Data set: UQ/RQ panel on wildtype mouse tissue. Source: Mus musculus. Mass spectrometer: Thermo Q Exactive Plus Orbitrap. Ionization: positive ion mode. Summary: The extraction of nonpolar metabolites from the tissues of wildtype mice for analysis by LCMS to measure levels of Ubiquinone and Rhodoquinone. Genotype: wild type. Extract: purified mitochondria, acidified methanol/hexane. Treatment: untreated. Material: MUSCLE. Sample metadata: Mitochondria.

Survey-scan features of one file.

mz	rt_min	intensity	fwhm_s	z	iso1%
866.797	5.62	3.5e4	12	-	-
970.790	5.62	3.4e4	8	1	80
863.622	5.62	3.3e4	5	-	-
762.560	5.62	2.5e4	38	-	-
887.705	5.62	2.2e4	14	-	-
880.774	5.62	2.0e4	5	-	-
753.510	5.62	2.0e4	7	-	-
673.647	5.62	1.8e4	20	-	-
825.749	5.62	1.7e4	6	-	-
738.552	5.62	1.6e4	12	-	-
991.721	5.62	1.6e4	5	-	-
787.623	5.62	1.5e4	11	-	-
824.737	5.62	1.5e4	18	-	-
733.556	5.62	1.3e4	6	-	-
739.665	5.62	1.2e4	4	-	-
935.705	5.63	2.3e4	5	1	72
764.694	5.63	2.2e4	7	1	63
855.749	5.63	1.9e4	6	-	-
942.687	5.63	1.8e4	7	-	-
640.586	5.63	1.5e4	18	-	-
756.687	5.63	1.5e4	12	-	-
878.797	5.63	1.5e4	13	-	-
699.405	5.63	1.5e4	55	-	-
699.612	5.63	1.4e4	6	-	-
691.681	5.63	1.2e4	6	-	-
823.750	5.63	1.2e4	6	-	-
939.745	5.64	2.5e4	31	-	-
853.745	5.64	1.7e4	8	-	-
827.725	5.64	1.7e4	17	-	-
605.410	5.64	1.5e4	14	-	-
791.556	5.64	1.4e4	34	-	-
763.552	5.64	1.4e4	10	-	-
798.713	5.64	1.3e4	12	-	-
639.656	5.64	1.3e4	12	-	-
848.795	5.65	1.6e4	11	-	-
780.719	5.65	1.4e4	17	-	-
840.760	5.65	1.4e4	7	-	-
755.693	5.66	2.6e4	15	-	-
915.796	5.66	2.2e4	4	-	-
652.665	5.66	1.9e4	6	-	-
781.716	5.66	1.5e4	8	-	-
811.564	5.66	1.5e4	31	-	-
918.828	5.68	4.3e4	4	-	-
942.813	5.68	2.4e4	6	1	67
661.499	5.68	2.1e4	27	-	-
932.800	5.68	1.5e4	6	-	-
833.602	5.68	1.4e4	10	-	-
892.819	5.69	4.7e4	15	-	-
917.800	5.69	3.8e4	5	-	-
846.743	5.69	2.9e4	4	-	-
863.783	5.69	2.2e4	9	-	-
879.614	5.69	1.5e4	9	-	-
889.801	5.70	4.4e4	3	-	-
891.809	5.70	4.3e4	12	-	-
913.725	5.70	3.4e4	6	-	-
910.685	5.70	2.8e4	9	-	-
948.802	5.70	2.7e4	6	-	-
664.658	5.70	2.7e4	5	1	42
980.734	5.70	2.4e4	5	1	85
808.740	5.70	1.6e4	17	-	-
973.799	5.70	1.2e4	7	-	-
679.467	5.71	3.6e4	4	-	-
762.718	5.71	1.2e4	3	-	-
985.683	5.72	2.2e4	6	1	69
748.563	5.72	2.0e4	6	-	-
687.430	5.72	1.5e4	6	-	-
794.753	5.72	1.5e4	4	-	-
617.469	5.72	1.3e4	13	-	-
719.545	5.72	1.3e4	6	-	-
783.687	5.72	1.2e4	6	-	-
675.666	5.73	3.9e4	8	1	54
720.728	5.73	3.5e4	16	1	58
695.444	5.73	3.1e4	6	1	61
971.671	5.73	2.7e4	4	-	-
883.665	5.73	2.3e4	7	-	-
646.643	5.73	1.8e4	7	-	-
650.645	5.73	1.7e4	9	-	-
713.625	5.73	1.4e4	8	-	-
972.701	5.73	1.3e4	4	-	-
858.651	5.73	1.3e4	10	-	-
677.470	5.73	1.3e4	4	-	-
825.742	5.74	1.6e4	5	-	-
605.417	5.74	1.5e4	5	-	-
858.771	5.74	1.2e4	8	-	-
882.767	5.75	2.2e4	13	-	-
839.746	5.75	1.6e4	12	-	-
855.740	5.75	1.3e4	5	-	-
699.549	5.77	2.1e4	4	-	-
601.474	5.77	1.6e4	7	-	-
823.750	5.77	1.5e4	5	-	-
767.685	5.77	1.2e4	6	-	-
857.755	5.78	3.2e4	7	-	-
762.731	5.78	1.9e4	6	-	-
861.701	5.78	1.8e4	7	-	-
822.757	5.78	1.4e4	9	-	-
747.542	5.78	1.2e4	9	-	-
856.740	5.79	4.1e4	10	-	-
679.482	5.79	3.7e4	33	-	-
918.840	5.79	3.1e4	6	-	-
865.795	5.79	2.9e4	13	-	-
700.552	5.79	2.2e4	14	-	-
907.669	5.79	1.9e4	13	-	-
774.588	5.79	1.6e4	25	-	-
764.561	5.79	1.5e4	36	-	-
878.816	5.79	1.5e4	7	-	-
727.582	5.79	1.4e4	3	-	-
630.621	5.80	3.3e4	40	-	-
817.453	5.80	3.0e4	75	-	-
838.762	5.80	2.6e4	8	-	-
732.542	5.80	2.4e4	16	-	-
753.516	5.80	2.4e4	35	-	-
622.636	5.80	1.6e4	10	-	-
772.628	5.80	1.6e4	8	-	-
825.733	5.80	1.5e4	6	-	-
850.772	5.80	1.4e4	6	-	-
717.555	5.80	1.4e4	33	-	-
728.583	5.80	1.4e4	12	-	-
922.287	5.81	1.6e4	5	1	90
607.389	5.81	1.5e4	36	-	-
622.433	5.81	1.3e4	49	-	-
746.704	5.81	1.3e4	8	-	-
972.786	5.82	2.6e4	5	1	65
744.583	5.82	1.9e4	45	-	-
912.720	5.83	3.0e4	25	-	-
889.656	5.83	2.9e4	13	-	-
867.687	5.83	2.8e4	5	-	-
974.815	5.83	2.8e4	6	-	-
975.780	5.83	2.6e4	21	-	-
830.742	5.83	2.1e4	4	-	-
767.533	5.83	1.9e4	68	-	-
841.677	5.83	1.8e4	7	-	-
677.478	5.83	1.8e4	9	-	-
619.427	5.83	1.7e4	17	-	-
819.593	5.83	1.3e4	17	-	-
944.685	5.84	3.5e4	7	1	58
892.831	5.84	3.3e4	6	-	-
937.718	5.84	2.9e4	24	-	-
976.801	5.84	2.2e4	9	-	-
636.661	5.84	2.1e4	6	1	51
938.756	5.84	1.9e4	8	-	-
880.773	5.84	1.8e4	12	-	-
751.528	5.84	1.7e4	12	-	-
643.613	5.84	1.5e4	12	1	67
983.671	5.85	2.3e4	5	1	74
855.754	5.85	2.1e4	21	-	-
611.618	5.85	2.0e4	28	-	-
673.524	5.85	2.0e4	52	-	-
665.584	5.85	2.0e4	7	-	-
857.740	5.85	1.7e4	4	-	-
621.629	5.86	3.1e4	11	-	-
753.509	5.86	2.2e4	4	-	-
886.702	5.86	2.1e4	11	-	-
748.548	5.86	2.0e4	8	-	-
738.542	5.86	1.8e4	7	-	-
689.523	5.86	1.8e4	38	-	-
703.535	5.86	1.4e4	14	-	-
843.702	5.87	2.3e4	10	-	-
763.550	5.87	1.4e4	12	-	-
973.800	5.87	1.4e4	4	-	-
789.606	5.87	1.4e4	19	-	-
856.756	5.88	1.6e4	4	-	-
764.724	5.88	1.2e4	6	-	-
799.732	5.89	1.4e4	4	-	-
825.722	5.89	1.2e4	4	-	-
929.720	5.90	3.3e4	5	-	-
848.799	5.90	2.0e4	11	-	-
686.202	5.90	1.7e4	32	-	-
749.540	5.90	1.5e4	11	-	-
757.464	5.90	1.3e4	30	-	-
601.466	5.90	1.3e4	5	-	-
916.820	5.91	4.2e4	7	-	-
839.633	5.91	3.0e4	2	-	-
753.515	5.91	2.3e4	26	-	-
774.584	5.91	1.6e4	25	-	-
648.419	5.92	1.3e4	5	-	-
877.709	5.93	5.2e4	9	-	-
840.657	5.93	4.8e4	7	1	57
873.779	5.93	3.9e4	10	-	-
885.705	5.93	3.1e4	6	-	-
961.671	5.93	2.7e4	6	1	54
848.779	5.93	2.3e4	4	-	-
904.713	5.93	2.2e4	6	-	-
687.411	5.93	2.0e4	15	-	-
772.617	5.93	1.9e4	7	-	-
951.815	5.93	1.8e4	5	-	-
659.511	5.93	1.6e4	72	-	-
822.760	5.93	1.2e4	7	-	-
649.436	5.94	1.8e4	4	-	-
886.726	5.94	1.6e4	3	-	-
878.736	5.94	1.6e4	8	-	-
791.757	5.94	1.3e4	10	-	-
900.802	5.95	3.1e4	9	-	-
907.639	5.95	2.8e4	7	-	-
909.665	5.95	2.7e4	7	-	-
692.690	5.95	1.5e4	10	-	-
909.680	5.96	2.5e4	6	-	-
810.548	5.96	2.5e4	119	-	-
814.632	5.96	2.5e4	10	1	78
879.763	5.96	2.2e4	8	-	-
945.708	5.96	1.9e4	15	-	-
693.469	5.96	1.8e4	14	1	38
776.576	5.96	1.7e4	50	-	-
633.635	5.96	1.7e4	30	-	-
666.667	5.96	1.5e4	9	-	-
881.634	5.96	1.4e4	8	-	-
734.721	5.96	1.3e4	7	-	-
792.726	5.97	3.4e4	7	1	64
935.681	5.97	3.3e4	7	1	44
908.666	5.97	1.6e4	3	-	-
705.509	5.97	1.3e4	24	-	-
933.667	5.98	4.7e4	12	1	63
797.665	5.98	3.5e4	7	-	-
669.422	5.98	3.4e4	29	-	-
894.676	5.98	3.2e4	6	-	-
630.620	5.98	3.2e4	6	-	-
716.552	5.98	3.1e4	207	-	-
723.509	5.98	2.8e4	47	1	46
798.680	5.98	1.9e4	7	-	-
884.674	5.98	1.6e4	7	-	-
633.450	5.98	1.4e4	33	-	-
854.739	5.98	1.4e4	3	-	-
970.727	5.98	1.4e4	2	-	-
736.697	5.98	1.2e4	6	-	-
776.750	5.98	1.2e4	7	1	51
792.586	5.99	3.1e4	10	1	65
813.617	5.99	2.3e4	6	-	-
853.748	5.99	2.2e4	11	-	-
787.611	5.99	1.9e4	7	-	-
838.752	5.99	1.4e4	12	-	-
719.545	5.99	1.3e4	22	-	-
648.474	5.99	1.3e4	6	-	-
914.764	6.00	1.8e4	6	-	-
827.736	6.00	1.7e4	6	-	-
832.797	6.00	1.3e4	8	-	-
758.940	6.00	1.3e4	4	-	-
687.549	6.00	1.3e4	31	-	-
787.623	6.01	2.1e4	11	-	-
605.529	6.01	1.8e4	100	-	-
858.659	6.01	1.7e4	6	-	-
806.760	6.01	1.3e4	9	-	-
639.407	6.01	1.3e4	13	-	-
611.619	6.02	2.3e4	9	-	-
937.708	6.02	2.3e4	11	-	-
743.438	6.02	2.2e4	11	1	37
612.506	6.02	1.8e4	62	-	-
947.741	6.02	1.7e4	4	-	-
941.732	6.02	1.7e4	9	-	-
759.512	6.02	1.7e4	6	-	-
961.701	6.02	1.4e4	14	-	-
640.579	6.02	1.3e4	8	-	-
760.453	6.03	2.1e4	6	1	64
711.418	6.03	1.6e4	7	-	-
795.733	6.03	1.5e4	14	-	-
693.470	6.03	1.4e4	6	-	-
836.586	6.03	1.3e4	33	-	-
675.500	6.03	1.3e4	5	-	-
854.745	6.03	1.2e4	7	-	-
713.443	6.04	2.2e4	44	-	-
721.500	6.04	1.7e4	28	-	-
605.410	6.04	1.6e4	7	-	-
690.520	6.04	1.6e4	19	-	-
617.474	6.04	1.5e4	4	-	-
863.608	6.04	1.4e4	4	-	-
757.463	6.04	1.3e4	10	-	-
761.584	6.04	1.3e4	30	-	-
819.587	6.04	1.3e4	6	-	-
918.850	6.05	1.7e4	6	-	-
887.715	6.05	1.3e4	2	-	-
971.749	6.05	1.3e4	6	-	-
834.796	6.06	1.5e4	20	-	-
882.767	6.06	1.2e4	7	-	-
661.491	6.07	1.7e4	7	1	54
836.765	6.07	1.3e4	5	-	-
894.713	6.08	3.2e4	9	-	-
725.683	6.08	2.4e4	17	-	-
959.696	6.08	1.7e4	17	-	-
930.730	6.08	1.5e4	4	-	-
952.819	6.08	1.5e4	10	-	-
833.598	6.08	1.2e4	6	-	-
610.614	6.09	5.0e4	4	-	-
771.635	6.09	4.6e4	15	1	63
913.719	6.09	2.4e4	4	-	-
793.600	6.09	2.3e4	8	-	-
853.761	6.09	1.4e4	3	-	-
892.687	6.10	3.5e4	7	-	-
900.677	6.10	2.6e4	7	-	-
649.431	6.10	2.3e4	25	-	-
835.576	6.10	1.8e4	25	-	-
841.672	6.10	1.7e4	7	-	-
985.691	6.10	1.6e4	6	-	-
933.683	6.10	1.6e4	4	-	-
715.592	6.11	2.5e4	12	-	-
974.817	6.11	2.0e4	5	-	-
731.491	6.13	2.4e4	37	-	-
935.703	6.13	2.3e4	10	1	70
892.817	6.13	2.2e4	6	-	-
883.700	6.13	1.7e4	9	-	-
884.782	6.14	4.2e4	9	-	-
792.599	6.14	2.7e4	17	-	-
888.524	6.14	1.8e4	4	1	79
893.707	6.15	4.4e4	5	-	-
909.685	6.15	3.1e4	10	-	-
893.495	6.15	1.5e4	5	1	79
608.567	6.15	1.5e4	6	-	-
707.477	6.15	1.4e4	12	-	-
790.587	6.15	1.3e4	33	-	-
818.787	6.15	1.2e4	6	-	-
858.769	6.16	4.4e4	8	1	72
635.458	6.16	2.7e4	6	-	-
832.755	6.16	2.7e4	4	1	54
946.708	6.16	2.6e4	7	-	-
905.698	6.16	2.4e4	6	-	-
720.731	6.16	2.3e4	11	-	-
935.691	6.16	1.7e4	4	-	-
959.680	6.16	1.5e4	5	-	-
889.721	6.17	2.2e4	7	-	-
863.705	6.19	3.1e4	6	-	-
732.722	6.19	1.7e4	9	-	-
740.601	6.19	1.4e4	4	-	-
880.718	6.20	3.8e4	6	1	72
665.590	6.20	1.9e4	7	-	-
806.745	6.20	1.6e4	12	1	78
605.417	6.21	2.0e4	21	-	-
811.707	6.22	1.9e4	23	-	-
648.465	6.22	1.4e4	11	-	-
797.726	6.22	1.2e4	9	-	-
742.620	6.23	3.5e4	15	1	49
669.433	6.23	2.7e4	4	-	-
728.591	6.23	2.1e4	6	-	-
652.582	6.23	1.9e4	12	-	-
772.621	6.23	1.6e4	20	-	-
681.610	6.23	1.3e4	24	-	-
952.828	6.24	2.9e4	10	-	-
665.601	6.25	2.2e4	6	-	-
985.688	6.25	2.1e4	4	-	-
976.829	6.25	1.7e4	6	-	-
617.469	6.25	1.6e4	21	-	-
832.768	6.25	1.6e4	5	-	-
601.475	6.25	1.4e4	6	-	-
975.793	6.25	1.4e4	3	-	-
669.418	6.26	2.1e4	4	-	-
751.520	6.26	2.0e4	17	-	-
673.528	6.26	1.4e4	6	-	-
685.202	6.26	1.4e4	43	-	-
974.807	6.26	1.3e4	7	-	-
766.526	6.27	3.6e4	28	-	-
680.612	6.27	2.5e4	40	-	-
751.530	6.27	2.0e4	12	-	-
622.616	6.27	1.5e4	11	-	-
978.846	6.27	1.5e4	9	-	-
915.720	6.27	1.4e4	4	-	-
626.578	6.28	3.7e4	21	1	54
655.610	6.28	2.6e4	33	-	-
826.675	6.28	2.6e4	12	-	-
732.558	6.28	2.3e4	17	-	-
618.627	6.28	2.3e4	6	-	-
748.552	6.28	2.3e4	35	-	-
914.754	6.28	1.7e4	10	-	-
764.551	6.28	1.4e4	9	-	-
790.593	6.28	1.3e4	11	-	-
787.608	6.28	1.2e4	10	-	-
957.768	6.29	1.3e4	6	-	-
862.815	6.29	1.3e4	15	-	-
918.857	6.29	1.3e4	14	-	-
642.606	6.30	3.3e4	24	-	-
726.456	6.30	2.6e4	10	-	-
987.704	6.30	1.8e4	13	-	-
705.513	6.30	1.3e4	17	-	-
930.750	6.31	4.9e4	28	-	-
913.733	6.31	2.4e4	5	-	-
609.598	6.31	2.2e4	7	-	-
703.400	6.31	2.2e4	5	-	-
939.760	6.31	1.6e4	7	-	-
980.864	6.31	1.4e4	5	-	-
882.771	6.31	1.3e4	12	-	-
892.827	6.32	2.8e4	11	-	-
662.610	6.32	2.0e4	14	-	-
762.767	6.32	1.8e4	6	-	-
980.852	6.32	1.3e4	9	-	-
907.683	6.32	1.3e4	4	-	-
627.576	6.34	1.4e4	7	-	-
804.607	6.34	1.2e4	26	-	-
635.462	6.35	3.4e4	148	-	-
605.415	6.35	2.1e4	20	-	-
677.477	6.35	2.0e4	23	-	-
771.621	6.35	1.3e4	10	-	-
740.693	6.35	1.3e4	7	-	-
926.819	6.36	5.1e4	28	-	-
734.742	6.36	5.1e4	8	1	69
608.605	6.36	2.7e4	22	-	-
739.700	6.36	2.6e4	14	-	-
717.711	6.36	2.5e4	8	1	53
762.775	6.36	2.2e4	8	1	50
730.707	6.36	2.0e4	6	1	52
753.506	6.36	2.0e4	4	-	-
689.526	6.36	2.0e4	35	-	-
650.438	6.36	1.8e4	11	1	50
717.553	6.36	1.7e4	34	-	-
703.531	6.36	1.3e4	12	-	-
775.579	6.36	1.3e4	7	-	-
